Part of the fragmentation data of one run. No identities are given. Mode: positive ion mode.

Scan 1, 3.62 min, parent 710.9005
95.119[35]
112.086[38]
243.129[41]
296.154[35]
349.183[31]
366.135[27]
400.204[36]
427.716[38]
437.231[29]
459.235[32]
459.559[32]
477.249[34]
496.062[29]
525.094[33]
525.284[36]
565.361[27]
569.317[29]
618.764[29]
621.376[29]
627.858[30]
654.343[27]
659.123[35]
677.351[41]
678.719[35]
679.352[28]
683.326[36]
688.372[31]
688.878[42]
700.387[34]
707.357[52]
707.394[43]
707.882[37]
707.924[40]
708.120[34]
709.386[31]
710.903[100]

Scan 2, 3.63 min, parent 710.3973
96.040[51]
158.958[60]
256.173[44]
261.128[49]
287.141[45]
305.158[41]
321.661[45]
340.098[55]
347.174[46]
349.182[70]
351.086[53]
385.233[53]
393.192[45]
439.120[45]
450.217[62]
503.270[48]
506.239[44]
519.264[45]
547.298[60]
564.222[52]
571.321[41]
627.824[47]
649.999[46]
654.966[44]
659.977[51]
666.379[54]
669.301[43]
688.383[43]
689.700[78]
699.388[55]
702.354[45]
706.570[51]
706.883[83]
707.360[100]
707.692[62]
707.863[57]

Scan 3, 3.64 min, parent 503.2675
130.087[17]
188.105[17]
191.110[15]
239.136[13]
263.142[13]
283.141[14]
347.169[18]
365.058[15]
376.054[18]
393.196[17]
411.702[13]
437.236[25]
437.474[20]
467.246[12]
477.428[18]
481.293[13]
486.008[20]
495.923[17]
495.951[24]
496.264[19]
496.932[13]
500.239[18]
500.915[19]
501.156[19]
501.251[16]
501.602[14]
503.265[100]

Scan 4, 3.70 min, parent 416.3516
98.095[27]
114.853[4]
145.060[18]
156.057[28]
186.072[20]
190.062[28]
209.954[24]
217.085[26]
245.145[19]
246.302[4]
254.986[22]
281.696[22]
309.894[20]
330.990[18]
382.196[16]
383.193[19]
383.984[8]
384.476[7]
387.122[36]
392.790[20]
395.132[19]
397.252[6]
398.240[12]
398.347[20]
398.455[9]
402.206[22]
407.207[24]
414.274[16]
414.711[32]
416.350[100]

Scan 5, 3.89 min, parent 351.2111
103.048[11]
136.828[29]
236.053[30]
246.112[39]
289.174[29]
293.185[25]
300.914[44]
309.155[21]
329.175[34]
333.138[37]
333.199[38]
336.105[34]
339.104[41]
349.150[29]
349.184[67]
349.217[49]
351.216[100]

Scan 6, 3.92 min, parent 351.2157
167.217[20]
179.096[14]
212.038[10]
237.097[26]
239.090[17]
268.153[15]
284.214[20]
285.830[7]
308.193[19]
349.093[18]
349.153[18]
349.186[13]
349.216[14]
349.257[14]
351.214[100]

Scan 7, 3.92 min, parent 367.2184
107.050[52]
136.105[46]
157.098[60]
198.077[41]
281.182[33]
299.194[38]
301.209[32]
303.193[7]
305.199[40]
307.146[25]
309.190[62]
310.216[35]
319.120[39]
325.050[29]
325.258[67]
328.745[36]
338.195[26]
349.015[39]
349.238[34]
364.047[49]
365.138[100]
365.189[68]
365.274[54]

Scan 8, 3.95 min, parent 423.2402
109.059[31]
121.104[45]
199.067[25]
209.118[25]
211.097[31]
232.932[35]
249.146[22]
288.917[29]
312.084[12]
312.186[30]
313.227[20]
340.133[26]
343.187[33]
344.216[21]
345.388[22]
352.212[34]
374.206[25]
381.161[30]
382.257[29]
411.131[41]
421.263[26]
421.271[36]
423.237[100]

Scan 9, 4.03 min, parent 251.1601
108.081[9]
128.061[10]
131.042[11]
136.080[9]
151.144[7]
152.068[8]
170.999[6]
179.008[11]
193.117[7]
194.986[9]
198.919[3]
200.945[4]
204.188[8]
207.140[9]
209.084[9]
217.202[7]
228.088[8]
229.163[10]
233.039[14]
233.115[9]
233.151[7]
249.002[7]
249.102[10]
249.143[58]
249.184[9]
251.162[100]

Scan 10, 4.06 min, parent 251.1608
77.979[8]
91.054[4]
91.989[6]
109.986[6]
122.149[6]
138.032[7]
138.093[7]
152.058[7]
177.125[6]
180.080[9]
190.798[5]
195.107[7]
201.061[10]
204.120[7]
205.111[6]
209.982[10]
216.865[2]
227.220[9]
232.902[6]
233.133[7]
233.161[6]
234.158[3]
234.935[3]
236.996[6]
239.768[5]
248.870[6]
249.148[19]
251.162[100]

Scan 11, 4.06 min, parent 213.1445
97.109[93]
117.058[100]
137.001[32]
153.086[95]
175.141[66]
193.156[66]
195.061[98]

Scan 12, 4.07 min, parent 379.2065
79.018[36]
109.068[40]
147.100[37]
149.168[10]
150.023[39]
170.123[42]
175.028[30]
175.117[8]
195.111[25]
204.174[40]
217.137[46]
218.127[54]
220.922[25]
231.177[33]
249.156[29]
251.142[19]
255.845[27]
263.197[29]
265.776[48]
293.182[47]
311.178[42]
311.213[20]
313.112[39]
313.154[20]
330.201[40]
337.918[100]
339.907[47]
339.936[30]
340.130[29]
357.199[45]
359.242[26]
370.187[29]
377.162[28]
377.189[38]
377.266[22]
379.202[29]

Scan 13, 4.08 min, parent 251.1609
86.942[3]
108.850[8]
125.906[5]
136.087[7]
149.059[6]
159.108[6]
172.224[4]
173.884[5]
175.144[4]
177.122[4]
184.125[5]
195.133[6]
203.016[2]
206.084[7]
206.116[5]
209.089[5]
216.080[7]
217.196[6]
233.160[5]
234.155[4]
235.170[3]
236.990[6]
245.151[5]
247.171[5]
248.064[6]
249.110[4]
249.147[20]
249.225[5]
251.163[100]

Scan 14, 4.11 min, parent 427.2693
153.026[22]
159.113[34]
203.174[18]
209.184[31]
222.098[33]
251.161[21]
253.149[27]
266.120[24]
273.140[28]
276.175[21]
318.129[35]
336.137[17]
338.114[40]
348.175[23]
357.191[35]
372.230[32]
377.177[29]
383.820[27]
385.999[40]
386.124[32]
386.253[26]
388.301[31]
389.204[36]
393.693[29]
410.268[35]
412.986[5]
421.185[41]
424.276[39]
425.218[21]
425.262[34]
427.271[100]

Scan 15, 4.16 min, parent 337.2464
139.030[65]
144.078[60]
212.200[22]
218.871[44]
226.219[42]
234.181[61]
237.170[51]
241.908[44]
253.022[43]
262.793[69]
271.150[61]
275.884[42]
279.239[100]
287.268[58]
333.722[44]
335.159[48]
335.187[78]
335.222[96]

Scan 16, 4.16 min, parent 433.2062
77.108[20]
80.086[20]
110.923[27]
155.074[25]
156.070[27]
173.113[25]
199.053[12]
251.132[19]
258.199[15]
261.105[25]
270.096[25]
293.182[18]
311.237[21]
313.802[19]
345.159[14]
366.192[23]
367.198[23]
370.152[14]
371.095[19]
389.243[21]
413.215[22]
415.234[19]
425.185[6]
430.012[8]
431.197[25]
431.330[22]
433.212[100]

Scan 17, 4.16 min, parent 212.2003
141.917[100]
146.962[59]
155.136[82]
183.172[73]
200.838[14]

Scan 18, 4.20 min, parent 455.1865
75.013[4]
140.071[4]
167.022[3]
171.103[4]
182.908[3]
211.204[3]
215.095[3]
221.138[4]
221.855[4]
225.116[2]
258.916[3]
262.158[4]
300.199[3]
303.723[3]
336.203[4]
339.932[4]
356.318[6]
371.723[5]
372.660[5]
383.278[4]
387.180[3]
395.223[3]
399.901[5]
406.315[3]
411.160[4]
435.295[4]
438.823[4]
444.348[4]
448.477[4]
451.044[2]
452.262[3]
452.893[3]
453.189[5]
453.215[12]
453.254[4]
455.189[100]

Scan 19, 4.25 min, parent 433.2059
114.060[8]
127.079[11]
129.054[7]
137.054[10]
155.067[12]
156.076[11]
173.084[7]
175.890[9]
199.101[9]
200.093[9]
217.105[10]
226.949[12]
227.950[9]
229.904[8]
243.126[9]
257.257[8]
279.126[11]
297.941[9]
299.248[8]
311.149[10]
320.159[14]
343.169[10]
359.089[9]
362.923[9]
386.198[13]
389.177[7]
390.188[9]
391.185[9]
402.053[8]
409.184[9]
413.217[17]
418.257[9]
430.317[8]
431.152[9]
431.232[10]
433.207[100]

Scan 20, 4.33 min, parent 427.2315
107.057[23]
158.955[19]
163.115[21]
175.133[17]
182.126[20]
225.107[24]
245.082[17]
251.095[11]
362.768[23]
382.437[19]
387.745[14]
389.208[31]
391.209[16]
404.188[23]
406.107[25]
406.696[27]
407.267[22]
408.259[18]
413.188[14]
425.123[10]
425.235[37]
425.292[13]
425.390[9]
427.230[100]

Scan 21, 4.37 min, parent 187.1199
89.948[20]
99.972[18]
107.081[18]
115.960[16]
129.068[16]
134.942[22]
136.005[25]
145.115[26]
147.114[17]
163.125[24]
165.959[20]
170.879[14]
170.968[12]
172.075[25]
185.052[17]
185.085[16]
185.120[18]
187.120[100]

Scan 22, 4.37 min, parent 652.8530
97.878[17]
147.839[12]
160.820[9]
208.189[15]
217.134[10]
227.956[14]
251.126[9]
307.000[17]
327.833[8]
331.323[10]
335.241[9]
335.364[8]
336.258[11]
337.110[8]
337.204[10]
337.843[8]
337.876[12]
337.924[100]
338.118[12]
338.911[32]
339.121[8]
339.921[83]
340.934[14]
341.916[11]
426.125[15]
435.224[10]
437.086[15]
439.240[10]
449.254[10]
501.285[10]
569.191[9]
621.322[8]
641.955[13]
645.469[8]
649.293[12]
649.633[15]

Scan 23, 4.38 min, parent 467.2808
152.109[37]
181.075[17]
211.132[32]
221.106[37]
236.784[30]
249.156[29]
263.067[11]
305.217[33]
339.132[22]
339.923[44]
353.877[29]
369.230[9]
373.187[46]
380.260[36]
383.177[20]
398.931[38]
400.853[40]
411.245[34]
412.288[17]
413.285[22]
448.318[28]
452.317[29]
464.260[25]
465.244[73]
467.276[100]

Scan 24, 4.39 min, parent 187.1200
103.103[18]
125.090[14]
127.094[15]
145.931[21]
153.024[11]
153.058[4]
155.102[15]
164.148[23]
178.069[24]
185.014[17]
185.055[11]
185.108[21]
187.122[100]

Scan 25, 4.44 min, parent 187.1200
117.146[7]
125.982[6]
127.088[8]
128.948[10]
136.142[2]
143.997[7]
147.042[7]
153.091[10]
156.040[5]
156.989[7]
158.105[5]
162.193[10]
163.117[9]
170.081[6]
171.098[5]
185.109[6]
187.122[100]

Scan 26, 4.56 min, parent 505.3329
123.037[3]
162.046[8]
213.091[5]
225.110[7]
243.135[5]
248.954[8]
278.897[6]
282.157[3]
286.887[7]
286.917[8]
294.194[7]
304.369[7]
316.162[8]
319.205[6]
320.936[5]
331.218[7]
342.877[5]
347.255[10]
375.655[5]
389.789[6]
413.269[7]
429.294[4]
451.276[8]
454.241[5]
469.273[6]
487.174[12]
501.378[3]
502.256[7]
502.787[7]
503.149[4]
503.202[9]
503.307[10]
503.354[7]
505.334[100]

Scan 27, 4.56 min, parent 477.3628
133.966[12]
187.938[23]
190.850[24]
247.177[26]
250.174[100]
251.120[10]
251.175[31]
261.102[25]
262.109[20]
272.972[20]
319.227[16]
360.886[14]
362.154[14]
372.188[11]
410.155[13]
410.792[22]
475.251[20]
475.303[17]

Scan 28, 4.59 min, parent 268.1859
153.130[18]
203.081[18]
207.211[13]
213.754[7]
216.232[20]
225.104[10]
227.052[11]
229.212[25]
249.099[11]
249.253[3]
250.176[9]
251.199[15]
251.246[14]
251.303[15]
259.907[7]
265.170[5]
266.240[12]
268.189[100]

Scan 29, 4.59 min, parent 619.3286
135.053[35]
203.052[33]
208.011[34]
219.136[35]
233.072[22]
245.067[25]
250.175[32]
296.209[22]
301.176[19]
305.175[28]
307.143[21]
319.184[24]
347.118[29]
366.100[20]
369.314[24]
376.196[26]
400.208[20]
401.232[30]
448.857[18]
457.268[45]
493.388[27]
499.286[22]
536.272[35]
549.339[22]
558.153[27]
567.170[38]
571.111[20]
573.149[39]
576.093[24]
580.285[31]
584.666[21]
586.375[24]
592.711[24]
601.343[19]
615.333[27]
619.328[100]

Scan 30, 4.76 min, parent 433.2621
116.069[7]
117.996[9]
169.962[3]
171.100[10]
194.078[6]
240.231[11]
241.232[11]
293.308[3]
301.165[7]
311.205[11]
311.356[3]
318.065[11]
333.224[7]
361.435[4]
364.738[8]
365.272[100]
365.320[2]
365.712[2]
366.081[3]
366.274[22]
366.416[3]
366.443[5]
367.308[9]
368.400[2]
373.260[6]
375.189[10]
388.862[4]
398.212[9]
413.208[7]
413.276[11]
414.917[5]
415.278[11]
431.214[8]
433.258[7]

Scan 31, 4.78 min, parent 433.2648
155.104[21]
169.016[8]
218.877[26]
265.134[17]
276.141[24]
365.281[100]
365.343[17]
366.074[8]
366.275[42]
375.116[25]
376.169[23]
378.299[12]
385.193[19]
391.240[17]
404.159[22]
413.269[23]
431.268[15]
433.264[36]

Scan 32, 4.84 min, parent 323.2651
94.060[6]
113.901[6]
125.101[5]
138.121[6]
156.946[6]
165.142[6]
200.020[8]
205.830[5]
207.925[5]
208.120[4]
214.937[6]
220.100[4]
246.286[8]
246.880[5]
247.211[5]
249.203[12]
250.219[5]
256.284[5]
257.183[3]
262.215[100]
262.319[3]
263.218[25]
264.227[5]
264.943[4]
276.966[4]
278.857[7]
294.990[5]
298.243[6]
307.045[6]
308.249[12]
313.203[6]
320.091[4]
321.203[5]
323.267[94]

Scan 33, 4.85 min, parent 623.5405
122.059[9]
134.083[10]
150.084[18]
174.034[7]
192.131[19]
195.083[12]
262.210[19]
263.225[13]
285.174[14]
291.191[12]
307.264[6]
308.247[9]
309.183[13]
321.260[13]
323.125[9]
323.267[100]
324.267[44]
325.003[10]
325.271[12]
358.840[12]
362.923[10]
392.876[8]
405.008[8]
471.142[10]
489.320[8]
497.131[9]
512.167[7]
522.270[17]
543.268[9]
555.312[10]
559.272[10]
568.161[13]
579.537[10]
603.291[8]
621.351[18]
621.387[14]

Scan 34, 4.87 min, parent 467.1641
114.880[17]
128.957[15]
199.143[14]
204.077[29]
208.138[24]
227.133[18]
245.079[100]
246.088[39]
247.089[13]
303.976[33]
319.198[16]
361.117[9]
400.881[15]
410.349[14]
416.715[25]
422.157[13]
423.151[17]
425.127[15]
434.328[14]
465.289[16]

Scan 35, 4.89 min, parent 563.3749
126.040[3]
133.174[5]
169.874[4]
220.101[4]
223.099[5]
224.910[4]
233.254[4]
245.077[4]
247.093[5]
250.184[4]
291.191[4]
292.072[4]
303.193[4]
322.117[4]
322.836[6]
323.271[4]
324.264[4]
339.118[6]
350.120[4]
351.123[4]
361.848[5]
493.265[4]
494.264[4]
495.251[4]
495.287[6]
497.992[5]
512.726[4]
525.126[4]
537.932[4]
544.767[6]
552.534[4]
554.201[3]
557.467[4]
557.542[5]
561.338[3]
563.374[100]

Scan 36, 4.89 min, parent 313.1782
77.893[68]
95.069[62]
145.060[47]
190.941[35]
226.135[45]
245.075[67]
252.231[82]
258.196[70]
270.129[53]
275.055[42]
279.758[23]
279.798[23]
293.182[87]
293.216[65]
293.963[43]
295.223[40]
310.262[73]
311.207[62]
311.277[100]

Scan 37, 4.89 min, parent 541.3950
92.863[45]
117.087[37]
175.127[46]
176.138[28]
199.121[38]
231.116[27]
233.178[30]
238.890[37]
245.079[100]
245.107[35]
262.216[28]
270.168[28]
283.168[29]
289.137[31]
291.220[32]
292.235[33]
293.219[38]
310.279[25]
324.246[48]
329.251[27]
333.155[38]
336.243[24]
349.261[42]
365.172[24]
452.165[39]
480.490[31]
485.270[25]
498.503[68]
505.272[28]
520.529[29]
521.274[32]
523.244[26]
524.738[57]
539.193[35]
539.263[51]
539.642[59]

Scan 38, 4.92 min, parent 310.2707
137.056[16]
160.141[17]
229.156[19]
241.070[13]
245.076[11]
255.173[15]
267.329[6]
269.119[11]
269.243[11]
273.183[15]
275.190[9]
277.227[20]
293.199[21]
297.979[11]
303.179[11]
308.099[11]
310.270[100]

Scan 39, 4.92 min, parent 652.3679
171.134[13]
237.115[19]
237.137[24]
245.073[12]
271.144[26]
291.100[16]
303.221[19]
337.101[16]
337.244[13]
366.268[16]
409.233[15]
431.132[13]
435.760[12]
437.178[14]
447.900[11]
461.289[15]
481.262[11]
509.333[14]
521.342[16]
543.226[19]
543.342[14]
544.094[15]
586.318[20]
587.320[13]
591.282[16]
604.226[16]
607.307[11]
614.322[17]
619.096[15]
631.368[23]
649.335[18]
649.450[16]
649.886[20]
650.531[23]
650.866[15]
652.361[100]

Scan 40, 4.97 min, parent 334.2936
134.095[12]
212.154[16]
220.937[11]
222.873[12]
235.170[13]
261.227[13]
273.104[8]
277.231[13]
279.233[14]
281.265[10]
283.858[13]
286.210[10]
294.116[9]
298.270[44]
299.155[6]
315.271[13]
316.283[56]
316.328[10]
317.284[16]
319.103[6]
323.390[6]
332.317[8]
334.292[100]

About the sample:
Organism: Homo sapiens
Acquired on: maXis
Preparation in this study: Skin swabs extracted in 50% ethanol, analysed by LC-MS/MS on a Bruker maXis qTOF.
Time: day 7
Material: facial skin swab
Project: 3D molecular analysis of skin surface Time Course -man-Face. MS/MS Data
